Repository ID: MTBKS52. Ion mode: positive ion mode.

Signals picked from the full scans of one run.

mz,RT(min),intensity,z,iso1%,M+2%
814.379,14.26,2.2e1,-,-,-
241.877,14.27,2.4e1,-,-,-
158.957,14.27,2.0e1,-,-,-
541.187,14.27,1.8e1,-,-,-
125.966,14.27,1.5e1,-,-,-
385.186,14.27,4.4e1,-,-,-
693.435,14.27,2.9e1,-,-,-
672.413,14.27,2.8e1,-,-,-
492.457,14.27,2.1e1,-,-,-
813.380,14.28,4.1e1,-,-,-
713.455,14.28,1.8e1,-,-,-
636.628,14.28,1.5e1,-,-,-
183.961,14.28,1.4e1,-,-,-
615.400,14.29,5.1e1,-,-,-
154.964,14.29,2.1e1,-,-,-
767.411,14.29,1.9e1,-,-,-
438.404,14.29,1.5e1,-,-,-
667.383,14.29,1.5e1,-,-,-
736.426,14.29,1.4e1,-,-,-
618.571,14.29,1.3e1,-,-,-
867.303,14.29,1.0e1,-,-,-
157.080,14.30,2.3e1,-,-,-
448.248,14.31,2.9e1,-,-,-
622.618,14.31,1.6e1,-,-,-
632.587,14.31,1.4e1,-,-,-
600.404,14.32,6.3e1,-,-,-
616.407,14.32,5.4e1,-,-,-
608.600,14.32,1.8e1,-,-,-
480.461,14.32,1.6e1,-,-,-
539.185,14.32,3.5e1,-,-,-
113.961,14.32,2.1e1,-,-,-
454.438,14.32,1.6e1,-,-,-
399.301,14.32,1.5e1,-,-,-
553.553,14.32,1.2e1,-,-,-
383.255,14.33,2.1e1,-,-,-
620.615,14.33,1.6e1,-,-,-
580.565,14.33,1.5e1,-,-,-
578.549,14.34,2.4e1,-,-,-
313.911,14.34,1.5e1,-,-,-
115.960,14.35,2.4e1,-,-,-
541.173,14.35,1.8e1,-,-,-
313.905,14.35,1.3e1,-,-,-
616.586,14.35,1.3e1,-,-,-
544.482,14.35,1.3e1,-,-,-
450.392,14.35,1.2e1,-,-,-
223.987,14.36,4.8e1,-,-,-
592.568,14.36,1.9e1,-,-,-
464.411,14.36,1.6e1,-,-,-
466.262,14.37,3.1e1,-,-,-
158.959,14.37,2.1e1,-,-,-
520.473,14.37,1.3e1,-,-,-
137.956,14.37,1.3e1,-,-,-
449.363,14.37,1.2e1,-,-,-
271.188,14.37,1.1e1,-,-,-
110.016,14.38,2.4e1,-,-,-
466.426,14.38,2.4e1,-,-,-
504.454,14.38,1.9e1,-,-,-
144.980,14.39,2.2e1,-,-,-
165.989,14.39,2.1e1,-,-,-
508.482,14.39,1.7e1,-,-,-
606.592,14.39,1.4e1,-,-,-
125.969,14.39,1.2e1,-,-,-
243.884,14.40,5.3e1,-,-,-
468.441,14.40,2.0e1,-,-,-
562.514,14.41,1.7e1,-,-,-
101.507,14.41,1.4e1,-,-,-
602.561,14.41,1.2e1,-,-,-
479.433,14.41,1.1e1,-,-,-
140.991,14.42,6.1e1,-,-,-
223.984,14.42,4.6e1,-,-,-
245.880,14.42,2.8e1,-,-,-
101.070,14.42,2.4e1,-,-,-
624.632,14.42,1.1e1,-,-,-
518.453,14.43,1.2e1,-,-,-
145.955,14.43,3.6e1,-,-,-
466.257,14.43,2.5e1,-,-,-
576.537,14.43,1.8e1,1,60,-
594.576,14.43,1.6e1,-,-,-
537.185,14.43,1.2e1,-,-,-
635.622,14.43,1.1e1,-,-,-
399.299,14.44,1.9e1,-,-,-
618.582,14.44,1.7e1,-,-,-
270.096,14.46,1.9e1,-,-,-
143.956,14.47,6.2e1,-,-,-
223.988,14.47,5.5e1,-,-,-
113.013,14.47,3.3e1,-,-,-
101.072,14.47,2.6e1,-,-,-
507.246,14.47,2.0e1,-,-,-
115.964,14.48,3.0e1,-,-,-
506.251,14.48,2.0e1,-,-,-
145.959,14.49,2.7e1,-,-,-
522.509,14.49,2.1e1,-,-,-
143.064,14.49,1.2e1,-,-,-
243.882,14.50,5.6e1,-,-,-
608.596,14.50,2.5e1,-,-,-
138.975,14.50,2.1e1,-,-,-
115.959,14.50,1.9e1,-,-,-
490.432,14.50,1.9e1,-,-,-
156.984,14.50,1.4e1,-,-,-
245.882,14.51,2.5e1,-,-,-
157.085,14.52,2.2e1,-,-,-
113.966,14.52,1.4e1,-,-,-
521.470,14.52,1.0e1,-,-,-
311.252,14.53,3.1e1,-,-,-
140.995,14.54,5.5e1,-,-,-
101.068,14.54,2.9e1,-,-,-
552.528,14.54,2.2e1,-,-,-
142.989,14.54,2.2e1,-,-,-
609.600,14.54,1.4e1,-,-,-
143.958,14.55,6.8e1,-,-,-
588.532,14.55,2.0e1,-,-,-
602.559,14.55,2.0e1,-,-,-
536.511,14.55,1.9e1,-,-,-
478.435,14.55,1.7e1,-,-,-
442.429,14.55,1.3e1,-,-,-
178.986,14.55,1.1e1,-,-,-
482.463,14.56,2.6e1,-,-,-
241.881,14.56,2.6e1,-,-,-
512.518,14.56,1.9e1,-,-,-
141.978,14.57,5.1e1,-,-,-
113.011,14.57,3.2e1,-,-,-
144.983,14.57,2.3e1,-,-,-
581.565,14.57,1.3e1,-,-,-
610.614,14.57,1.3e1,-,-,-
157.081,14.58,3.0e1,-,-,-
495.464,14.58,1.8e1,-,-,-
597.599,14.58,1.1e1,-,-,-
534.488,14.59,2.1e1,-,-,-
504.443,14.59,2.0e1,-,-,-
560.504,14.59,1.9e1,-,-,-
101.507,14.59,1.3e1,-,-,-
633.421,14.59,1.1e1,-,-,-
519.476,14.59,1.0e1,-,-,-
142.986,14.60,2.6e1,-,-,-
256.258,14.60,2.4e1,-,-,-
659.596,14.60,1.1e1,-,-,-
670.638,14.60,1.1e1,-,-,-
622.617,14.60,1.9e1,-,-,-
541.176,14.60,1.9e1,-,-,-
548.498,14.60,1.8e1,-,-,-
481.436,14.60,1.5e1,-,-,-
466.426,14.61,2.7e1,-,-,-
510.494,14.61,2.2e1,-,-,-
644.599,14.61,1.9e1,-,-,-
101.007,14.61,1.4e1,-,-,-
539.178,14.62,3.5e1,-,-,-
100.008,14.62,2.2e1,-,-,-
580.572,14.62,2.1e1,-,-,-
546.501,14.62,2.0e1,-,-,-
484.477,14.62,1.8e1,-,-,-
523.484,14.62,1.4e1,-,-,-
605.580,14.62,1.3e1,-,-,-
572.512,14.63,1.7e1,-,-,-
113.959,14.63,1.6e1,-,-,-
579.550,14.63,1.4e1,-,-,-
565.533,14.63,1.3e1,-,-,-
465.253,14.64,7.1e1,-,-,-
616.396,14.65,3.0e1,-,-,-
620.603,14.65,2.8e1,-,-,-
594.588,14.65,2.4e1,-,-,-
478.426,14.65,2.1e1,-,-,-
519.455,14.65,1.4e1,-,-,-
440.424,14.65,1.2e1,-,-,-
313.267,14.65,2.9e1,-,-,-
241.882,14.65,2.2e1,-,-,-
528.536,14.65,1.2e1,-,-,-
466.436,14.66,2.5e1,-,-,-
483.257,14.66,1.2e1,-,-,-
637.296,14.67,6.5e1,1,36,-
506.466,14.67,3.7e1,-,-,-
270.090,14.67,2.4e1,-,-,-
481.452,14.67,1.6e1,-,-,-
659.276,14.68,2.9e1,-,-,-
590.550,14.68,2.4e1,-,-,-
145.950,14.68,2.3e1,-,-,-
654.305,14.68,1.2e1,-,-,-
617.405,14.69,3.6e1,-,-,-
592.577,14.69,2.5e1,-,-,-
507.260,14.69,1.9e1,-,-,-
137.963,14.69,1.6e1,-,-,-
442.437,14.69,1.4e1,-,-,-
642.591,14.69,1.3e1,-,-,-
453.419,14.69,1.1e1,-,-,-
731.423,14.70,6.5e1,1,45,16
112.515,14.70,3.9e1,-,-,-
606.579,14.70,3.2e1,-,-,-
355.285,14.70,1.8e1,-,-,-
492.450,14.70,3.4e1,-,-,-
383.177,14.70,1.9e1,-,-,-
125.967,14.70,1.3e1,-,-,-
241.885,14.71,2.3e1,-,-,-
243.882,14.72,6.4e1,-,-,-
546.490,14.72,1.9e1,-,-,-
186.976,14.74,3.6e1,-,-,-
616.394,14.74,3.1e1,-,-,-
145.955,14.74,2.9e1,-,-,-
632.594,14.74,2.2e1,-,-,-
594.578,14.75,3.6e1,-,-,-
520.471,14.75,3.5e1,-,-,-
550.515,14.75,3.2e1,-,-,-
